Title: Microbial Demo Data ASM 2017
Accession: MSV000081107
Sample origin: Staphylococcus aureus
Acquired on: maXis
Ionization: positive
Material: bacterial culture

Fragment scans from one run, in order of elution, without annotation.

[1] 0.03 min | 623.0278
strong (>30%): 248.1622 413.2631 413.9697 421.3531 438.9699 450.1568 475.9901 477.9937 540.0051 558.0244 623.0185

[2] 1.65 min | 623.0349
strong (>30%): 218.0781 248.9181 285.9939 289.9713 319.2103 356.8488 382.0719 382.1107 383.1062 393.9746 398.1695 423.5032 434.0823 453.1913 457.1823 475.9960 539.9999 623.0256
medium (5-30%): 103.9674 158.0452 250.0579 316.1560 331.9541 365.1279 381.9786 386.1706 401.0148 415.9808 443.2044 447.9462 455.9887 492.9219 493.1559 493.2133 501.0942 542.0187

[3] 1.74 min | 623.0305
strong (>30%): 95.0790 147.0762 227.0760 249.1313 259.0940 277.0781 290.0422 290.9247 310.0389 333.9528 349.9649 353.9966 354.9547 358.1679 361.1576 362.2162 362.8445 366.0513 366.1540 385.1398 395.1682 405.0454 406.1504 433.3742 452.1252 456.9908 463.8070 475.9888 477.0132 477.9935 518.5993 539.8408 540.0007 540.9750 558.0246 623.0237

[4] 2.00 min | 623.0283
strong (>30%): 102.0565 130.1053 157.0967 166.0562 168.0088 181.0618 186.9591 189.0743 206.9676 220.1051 221.1297 225.9296 245.9345 249.0588 266.1065 279.0733 341.0519 369.9865 373.1401 381.0751 395.1637 432.0668 436.9316 438.0459 457.9903 472.8406 475.9897 477.9798 487.5204 493.1815 498.1517 512.1360 540.0045 557.7221 560.1378 623.0224

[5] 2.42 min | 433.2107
strong (>30%): 146.0596 188.0702
medium (5-30%): 112.1428 120.0715 125.0561 129.1099 130.0649 136.0790 141.0685 144.0854 159.0065 159.1243 168.9717 172.9590 189.0681 196.1067 203.0965 203.1053 205.0945 206.0968 207.1369 211.1098 225.0316 227.0773 228.0266 240.0724 258.1608 261.0563 267.0744 272.1666 277.0883 286.1420 301.0500 362.1901 369.0512 386.2100

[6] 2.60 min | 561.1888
strong (>30%): 340.0988 561.1899
medium (5-30%): 125.0188 132.9368 142.0710 147.0760 147.1120 148.0346 156.1189 173.1258 188.0698 197.0956 197.1291 198.1201 201.1212 202.0834 226.0671 226.1207 244.0802 250.0762 251.0737 265.0244 286.0898 289.8487 322.0358 340.1456 341.0989 358.1686 413.8257 460.1382 471.1931 489.1681 490.1598 504.2799 544.1788 559.3145

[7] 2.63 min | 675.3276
strong (>30%): 675.3311
medium (5-30%): 202.0749 204.1061 213.1243 227.0933 238.1226 244.1251 245.1245 259.1127 268.1752 269.1178 270.1259 272.2445 280.1269 304.1787 318.1378 323.1248 332.1445 341.2023 343.2028 354.2653 417.1971 436.2306 438.2164 455.2747 481.2157 483.2733 515.3034 524.6323 528.2753 546.2910 547.2857 592.2151 609.6313 655.2070 658.2992

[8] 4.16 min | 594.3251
strong (>30%): 186.1248 212.1002 244.1308 481.2465 594.3270
medium (5-30%): 110.0721 116.0698 127.0871 159.0790 183.1469 191.0918 211.1479 214.1067 217.1351 218.1720 225.1000 229.1576 230.1137 235.1415 245.1257 247.0303 268.1354 286.1181 287.1581 296.1705 320.1627 325.2175 359.1468 361.7812 397.2100 407.0924 411.2987 482.2416 484.2347 484.2959 569.3459

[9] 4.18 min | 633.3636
strong (>30%): 213.1233 229.1546 230.1127 244.1259 312.1918
medium (5-30%): 105.0037 116.0702 123.0588 147.0755 197.1279 211.1453 212.1454 214.1271 226.1184 298.1868 317.2043 334.1636 340.1625 341.1830 343.2065 360.1896 372.1920 385.2269 391.2028 395.2670 402.3295 436.2303 440.2497 453.2395 453.3139 467.2815 479.1867 546.2913 583.3003 593.2956 631.3682

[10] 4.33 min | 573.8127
strong (>30%): 171.1501 199.1440 229.1548 344.1813 473.2711 474.7435 475.2466 475.7429
medium (5-30%): 120.0785 121.0844 197.1286 198.1290 209.0877 215.1366 216.1216 217.1305 227.1055 228.1107 230.1188 292.1664 295.1408 326.1686 345.2175 360.1752 373.1873 376.2249 386.2000 426.2189 431.1799 441.2461 455.2696 467.7503 472.2454 476.2559 522.2687 553.2817

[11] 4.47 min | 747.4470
strong (>30%): 233.1517 234.1547 261.1493 376.2203 469.2916 604.3710 632.3666 633.3690
medium (5-30%): 137.0869 142.9631 169.1495 229.1816 304.1843 326.2409 345.2188 360.2231 372.2298 377.2256 447.7577 450.1883 453.2897 459.1629 470.2902 605.3708 606.3937 611.5629 634.3752 647.8878 648.7331 650.8564 686.4580 687.4584 697.4399 743.5329 744.5360 745.4894

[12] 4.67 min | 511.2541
strong (>30%): 227.1153 255.1127
medium (5-30%): 120.0800 130.0668 135.0285 141.0210 143.8442 154.0815 156.1365 166.1588 183.1785 184.1511 193.0615 194.1153 226.2884 228.1207 229.1568 252.0861 256.1115 258.1475 259.1009 283.1037 319.1743 325.1472 328.1221 329.0554 332.1712 348.1892 359.0146 375.0667 403.1588 422.1741 435.7234 458.2109 463.7381 493.7469

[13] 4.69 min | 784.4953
strong (>30%): 473.2757
medium (5-30%): 121.0884 169.1301 187.1085 197.1211 214.1634 218.1363 229.1544 237.0868 268.1956 279.1735 312.1877 337.2171 342.1805 360.1928 373.1937 395.2598 402.2488 409.2778 415.1733 421.0755 427.2660 455.2874 474.2807 475.2815 485.7397 524.2679 572.3454 580.8146 583.3267 586.3615 620.2100 620.3288 726.0398 777.4025 784.4869

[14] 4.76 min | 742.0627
strong (>30%): 200.1375 228.1354 344.1756 473.2729 666.3496
medium (5-30%): 83.0165 86.0946 110.0703 176.0996 183.1112 193.7804 201.1315 201.1388 202.1288 211.1411 212.1013 227.1026 230.1625 254.1386 341.1769 354.7185 368.2032 381.1782 395.2351 417.7377 422.2313 440.1958 457.2778 474.7458 475.2631 555.3448 565.8740 581.3425 633.6699 666.6744 667.0253

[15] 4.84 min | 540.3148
strong (>30%): 132.1012 197.1245 342.1824 409.2052 473.2771 508.2762
medium (5-30%): 86.0951 120.0811 126.0559 140.0712 155.1196 169.1308 195.1109 211.1411 213.1592 217.1071 247.1674 279.1676 295.1829 295.7096 296.1975 296.6778 304.1721 310.1385 311.1686 315.2265 365.1424 376.2318 395.2639 396.2668 424.2146 424.8167 465.8423 474.2751 492.3145 510.2843

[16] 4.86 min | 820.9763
strong (>30%): 473.2736
medium (5-30%): 183.1465 192.0439 195.1069 211.1478 228.1015 245.1135 314.1831 342.1812 359.1017 360.1761 377.2209 410.2392 421.2315 440.2653 449.0070 463.7601 473.3747 474.2791 475.1569 475.2818 476.2798 495.2581 522.3364 544.2795 550.2827 572.3568 573.3396 575.3289 633.8507 650.3905 691.9343 707.8959 743.9395 764.4410 820.9766

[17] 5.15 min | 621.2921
strong (>30%): 149.0087 155.0776 196.9323 201.0252 230.2469 234.1059 257.1742 259.1674 266.1229 267.1714 286.9962 326.2092 332.8817 339.0798 359.0334 368.1993 377.6699 378.3153 384.1530 384.9795 391.2378 394.2516 413.9837 422.1904 425.0873 433.0345 436.0430 447.2684 470.1645 477.9853 490.1711 501.0446 540.0119 540.0805 547.0698 575.2806

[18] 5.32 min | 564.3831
strong (>30%): 178.0413 179.9775 198.1550 218.9154 223.0466 231.1287 245.2089 285.0228 333.9745 348.9242 353.0582 378.9847 379.0776 442.9822 446.0376 446.9660 539.2772 564.3791
medium (5-30%): 173.0763 183.0226 264.8629 279.0437 334.2034 353.1964 355.9665 356.1240 359.2521 380.0575 384.7769 395.9345 412.8562 439.1871 442.2002 459.0796 501.0893 501.9307

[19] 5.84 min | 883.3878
strong (>30%): 453.1888 454.1881
medium (5-30%): 273.7392 454.2790 455.1939 529.3790
weak (<5%): 133.0630 136.0607 151.0150 169.0205 169.9341 175.0328 201.1295 219.0359 235.1352 255.1285 298.1385 341.0742 369.0237 412.2141 435.2050 446.7852 446.9028 451.9094 454.7226 455.2328 456.2083 567.1657 568.0040 666.2861 729.9241 781.5106 790.8358 821.0558 863.4803 864.1580

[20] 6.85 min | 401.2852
strong (>30%): 401.2843
medium (5-30%): 66.0161 99.0424 119.0818 121.0334 139.0446 149.0131 155.1044 156.9319 161.1284 162.0456 164.9535 169.0949 172.1303 175.9856 191.1735 202.1066 203.0732 214.0070 219.0411 246.1709 250.9819 258.9138 280.1429 285.2602 295.1348 296.2868 299.0787 329.2095 335.0895 345.2010 357.2830 359.1943 380.3197 383.1629 399.1601

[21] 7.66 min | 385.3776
strong (>30%): 324.3221
medium (5-30%): 67.0769 80.0548 117.1013 121.0601 127.1475 128.0277 167.0775 198.1525 217.8753 222.9189 252.8822 293.7951 315.8199 324.3735 325.1545 325.3277 326.3274 359.2558 361.1725 362.4089 383.4482

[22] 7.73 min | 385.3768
strong (>30%): 324.3246
medium (5-30%): 81.0684 108.0196 109.1007 140.0645 147.1149 159.1142 164.9288 165.0105 168.0710 172.9668 185.1645 238.9153 241.1452 246.9306 264.9572 272.8294 285.1777 308.9236 320.9424 322.0617 325.3311 326.8995 328.0831 337.2307 343.1301 348.2863 368.0092 368.3983 383.3087 383.4411
weak (<5%): 327.0802

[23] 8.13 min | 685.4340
strong (>30%): 685.4340
medium (5-30%): 164.9185 176.0629 324.1626 356.2331 411.7021 496.2580 550.3767 647.2894 652.0117 683.4510
weak (<5%): 178.0149 195.1389 205.1103 233.1552 239.2410 241.1913 260.8409 314.1691 337.0954 360.8593 371.1773 376.9213 421.2397 421.2846 439.0583 453.1277 472.2191 497.2656 553.3268 608.4160 609.3922 618.5887 641.0884 665.4507 678.0688

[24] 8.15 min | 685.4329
strong (>30%): 685.4335
medium (5-30%): 89.0580 123.0741 219.1271 258.0836 265.1736 305.9637 308.9440 315.1208 321.1414 333.1938 381.2170 413.2722 416.9945 418.8680 426.7654 458.9474 461.3654 462.8781 465.1520 472.0156 478.7338 496.2710 497.2650 497.3094 499.5062 552.3273 552.3693 553.3462 578.2742 589.8187 599.0760 603.8295 625.7034 677.9127 683.4225

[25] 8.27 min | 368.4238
strong (>30%): 324.3272 325.3258 368.4243
medium (5-30%): 86.1002 88.0759 111.1094 116.0625 118.1124 120.0627 155.0827 156.1739 174.1346 174.9935 176.9925 183.1895 183.2137 184.1944 188.0210 222.2399 233.0398 236.9006 252.1873 254.2798 256.3013 257.3035 258.9820 282.2794 297.2914 311.2617 324.6746 325.3693 326.0371 326.3315 327.2120 350.3183
weak (<5%): 325.8433

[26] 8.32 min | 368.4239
strong (>30%): 324.3254 368.4258
medium (5-30%): 77.9452 85.0996 109.1046 131.0845 145.1273 147.1170 157.0867 172.9899 175.0643 183.1892 215.1082 226.0730 234.1819 254.1322 256.2960 272.1364 283.2533 325.3304 328.6515 336.2997 338.0993 363.4122

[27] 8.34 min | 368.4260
strong (>30%): 324.3242 368.4248
medium (5-30%): 93.0738 105.0709 113.1089 141.0046 148.0833 159.0363 183.2056 197.1071 233.0640 237.1179 256.3038 260.2312 268.2580 282.2675 325.3253 326.3315 327.3163 349.3218
weak (<5%): 136.9900 326.1520

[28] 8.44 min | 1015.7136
strong (>30%): 685.4371 686.4377
medium (5-30%): 687.4415
weak (<5%): 353.2625 685.5864

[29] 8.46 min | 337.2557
strong (>30%): 224.1277
medium (5-30%): 109.1006 125.0959 150.0922 152.1077 153.1074 194.0788 195.0887 225.1315 337.2545
weak (<5%): 67.0998 95.0480 106.0349 109.0612 111.1031 117.0801 121.0996 136.1101 147.0787 151.1031 152.1434 155.1322 160.1162 164.8853 167.0956 169.0620 182.1136 193.0976 194.8252 196.0924 206.1154 208.9057 209.1006 226.1290 228.0414 233.1187

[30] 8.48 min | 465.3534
strong (>30%): 465.3563
medium (5-30%): 79.0336 87.1010 97.0664 102.0920 111.1198 132.1017 134.9993 151.1494 159.8345 165.1278 166.9850 186.9442 187.9582 202.8361 212.1448 242.9759 311.2952 311.6967 312.2936 328.3276 332.3018 336.1032 353.2308 354.1723 355.0633 368.3553 369.3371 394.3584 397.4120 403.1711 412.3839 425.1737 449.3270 463.3249 463.5630

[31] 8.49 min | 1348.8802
strong (>30%): 685.4393 686.4384
medium (5-30%): 253.1606 349.1285 353.2712 367.1589 485.3376 519.2513 520.2847 521.2554 607.3864 619.2016 632.5498 652.0723 664.4496 664.6044 665.3837 665.4829 685.5417 685.6100 687.0690 687.4398 687.9655 688.4323 689.3688 693.1215 704.4513 727.4667 904.6523 1014.1996 1016.5266 1030.4523 1034.4253 1037.5798 1236.2665 1348.8922

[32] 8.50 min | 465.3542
strong (>30%): 465.3508
medium (5-30%): 97.1015 109.0983 135.0306 223.0581 237.9937 241.2247 263.3151 311.2944 337.1165 350.1575 353.2231 354.2390 369.3441 395.1950 404.4406 463.8189
weak (<5%): 135.0052 229.0056 239.2066 249.1716 266.1420 289.1654 312.3071 324.3910 368.3561 377.1249 381.7446 417.1117 440.1451 446.3392 462.3644 463.2305 463.2968 463.3267 463.4679

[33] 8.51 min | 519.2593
strong (>30%): 519.2574
medium (5-30%): 177.0529 190.1198 208.2105 251.0485 274.1600 297.1640 299.0965 307.1033 313.2036 321.1302 345.2213 353.2780 364.2196 381.3329 400.0311 409.1920 418.0135 420.2315 465.3572 486.4365 517.2901
weak (<5%): 195.0552 283.2564 314.1789 314.2810 348.2073 364.1760 376.3532 424.2470 429.2736 436.2335 463.5107 473.2899 515.5424 516.3599

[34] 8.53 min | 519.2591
strong (>30%): 519.2582
medium (5-30%): 131.0844 251.0474 269.0688 307.1074 363.1704 364.1721 474.2939 497.3221 516.3492 516.6942 517.1642
weak (<5%): 162.0561 177.0874 179.1063 195.0635 219.9723 242.2478 308.1091 309.1988 311.1805 345.2091 353.2258 397.3004 403.2782 419.2786 428.9731 475.3119 489.3171 503.3562 505.0703 508.0501 517.3230

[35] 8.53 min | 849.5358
strong (>30%): 353.2653 519.2586 520.2612
medium (5-30%): 184.0700 185.1261 189.0770 191.1284 234.7632 242.0931 274.9652 300.2586 326.8087 367.9891 372.3455 376.2839 377.3181 405.3047 417.7129 428.4997 472.7410 498.2833 518.2181 518.4897 520.3246 521.2798 538.2751 552.5135 577.5089 603.5259 645.2513 679.4086 686.4229 698.4427 753.0313 847.3006 847.5525

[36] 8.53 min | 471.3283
strong (>30%): 165.0899 251.0467 307.1066 363.1707 471.3277
medium (5-30%): 82.9475 115.0344 132.1060 142.8658 147.0446 175.0168 180.1080 181.1179 193.1995 199.0793 221.0911 224.9594 239.1698 273.7817 281.1693 299.1412 311.2833 313.2635 325.1147 353.2728 355.2725 356.2136 368.3286 368.3591 416.2272 425.3000 460.7203 465.3573 468.4386 469.3094 469.4617

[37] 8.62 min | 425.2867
strong (>30%): 425.2861
weak (<5%): 106.9640 121.0993 153.0172 190.9870 196.0365 202.1088 212.1444 222.1180 241.1908 255.1599 276.0163 284.0868 299.2925 311.2506 319.1562 324.9211 327.2221 327.3048 328.2802 343.3206 349.0202 353.1884 356.6940 367.3297 371.1611 381.2554 409.2162 415.9838 420.9328 422.8928 423.1913

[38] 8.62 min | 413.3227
strong (>30%): 413.3208
medium (5-30%): 84.0447 95.0808 97.0291 102.0545 110.1035 130.0622 133.0972 144.1160 149.0935 151.1492 184.8800 193.1221 242.2778 243.2854 299.2581 318.9361 326.9345 334.9301 352.3483 369.2563 410.4818
weak (<5%): 109.1067 153.0532 283.2565 301.1146 311.6856 363.0786 371.1649

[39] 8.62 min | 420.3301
strong (>30%): 171.1370
medium (5-30%): 56.9252 59.9890 83.0508 91.0537 102.0906 109.0984 153.0467 164.9207 172.1400 173.0055 173.1362 174.1448 195.1246 241.1599 263.9478 283.2632 338.2490 340.3176 350.6711 356.0447 367.1849 374.8430 414.0480 418.2396

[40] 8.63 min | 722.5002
strong (>30%): 685.4346
medium (5-30%): 109.1026 111.1154 309.2967 449.1703 453.2029 495.2611 519.2582 520.2474 551.3206 552.3375 607.3843 608.3915 663.4067 663.4526 686.4384 703.4532 720.4478
weak (<5%): 291.2210 325.0251 353.1548 353.2669 357.2423 467.2031 528.0574 576.3533 577.5280 579.4788 621.7061 623.1592 637.1619 664.4632 685.0943 685.5575 686.5074 691.5877
